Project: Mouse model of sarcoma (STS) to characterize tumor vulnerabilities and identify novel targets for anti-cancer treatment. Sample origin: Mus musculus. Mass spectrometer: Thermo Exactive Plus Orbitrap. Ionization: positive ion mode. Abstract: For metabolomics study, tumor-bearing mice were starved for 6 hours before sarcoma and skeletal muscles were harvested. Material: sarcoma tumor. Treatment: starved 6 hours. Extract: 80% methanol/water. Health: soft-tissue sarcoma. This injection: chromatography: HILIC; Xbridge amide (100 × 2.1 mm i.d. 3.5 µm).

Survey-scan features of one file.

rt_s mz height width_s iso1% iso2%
142 342.337 1.5e5 9 18 -
142 386.342 1.4e5 13 35 -
142 583.880 1.3e5 15 37 -
142 433.379 9.2e4 9 31 -
142 263.685 8.9e4 5 - -
142 697.366 5.7e4 24 - -
142 257.185 5.0e4 6 - -
142 665.656 4.6e4 7 - -
142 553.059 4.2e4 20 - -
142 267.269 4.1e4 12 - -
142 272.688 4.1e4 7 - -
142 381.298 3.3e4 6 - -
142 680.481 3.2e4 11 - -
142 395.363 3.1e4 12 - -
142 296.145 2.8e4 24 - -
142 484.378 2.7e4 11 - -
142 809.491 2.6e4 16 - -
142 550.064 2.6e4 14 - -
142 220.025 2.4e4 19 - -
142 710.072 2.3e4 22 - -
143 403.342 4.0e5 7 25 -
143 126.022 3.3e5 19 - -
143 198.043 2.5e5 31 - -
143 179.041 1.8e5 18 - -
143 385.332 9.7e4 7 - -
143 158.097 6.5e4 18 - -
143 714.065 6.4e4 20 - -
143 168.033 6.1e4 30 - -
143 148.043 5.0e4 29 - -
143 320.237 5.0e4 13 - -
143 552.061 5.0e4 26 - -
143 712.068 4.9e4 19 - -
143 725.397 4.1e4 26 - -
143 448.400 4.0e4 6 - -
143 155.011 3.8e4 22 - -
143 294.222 3.8e4 10 - -
143 204.087 3.8e4 23 - -
143 332.294 3.3e4 13 - -
143 789.467 2.8e4 18 - -
143 186.076 2.7e4 20 - -
144 338.051 4.3e5 19 - -
144 340.048 3.5e5 20 - -
144 336.053 2.2e5 20 - -
144 177.044 1.8e5 19 - -
144 179.064 1.3e5 10 - -
144 393.051 1.1e5 25 - -
144 285.047 1.0e5 25 - -
144 719.059 8.8e4 19 - -
144 283.050 6.7e4 19 - -
144 181.038 5.5e4 23 - -
144 389.057 5.1e4 25 - -
144 94.065 4.5e4 26 - -
144 84.081 4.2e4 23 - -
144 102.128 2.9e4 22 - -
144 344.042 2.9e4 24 - -
144 289.042 2.3e4 17 - -
145 583.378 2.1e5 13 24 -
145 416.212 3.6e4 14 - -
145 391.780 2.3e4 8 - -
147 80.948 1.8e5 16 - -
147 342.045 1.5e5 23 - -
147 137.046 9.5e4 20 - -
147 442.060 7.9e4 19 - -
147 473.251 5.6e4 20 - -
147 500.395 3.7e4 11 - -
147 555.056 2.6e4 16 - -
147 452.322 2.6e4 23 - -
147 556.055 2.3e4 13 - -
148 397.379 9.7e4 7 - -
148 287.044 7.9e4 18 - -
148 450.048 6.2e4 25 - -
148 395.048 5.6e4 19 - -
148 503.051 5.0e4 26 - -
148 385.347 3.7e4 6 - -
148 182.048 3.2e4 23 - -
148 753.427 2.8e4 17 - -
148 336.231 2.7e4 10 - -
148 605.063 2.7e4 16 - -
148 108.081 2.4e4 14 - -
149 713.068 4.5e5 26 - -
149 711.070 3.6e5 26 - -
149 715.064 3.4e5 26 10 55
149 446.054 2.4e5 20 - -
149 444.057 1.9e5 22 - -
149 709.073 1.9e5 26 - -
149 638.338 1.8e5 13 46 -
149 621.311 1.7e5 12 41 -
149 448.051 1.5e5 22 - -
149 391.053 1.2e5 20 - -
149 401.342 1.1e5 11 24 -
149 371.354 8.7e4 14 - -
149 447.348 7.5e4 16 - -
149 540.426 7.4e4 11 30 -
149 458.384 7.3e4 16 40 -
149 663.455 6.3e4 25 48 -
149 720.554 5.3e4 11 60 -
149 707.076 4.7e4 25 - -
149 666.369 4.6e4 12 - -
149 473.318 4.2e4 13 - -
149 554.058 4.2e4 25 - -
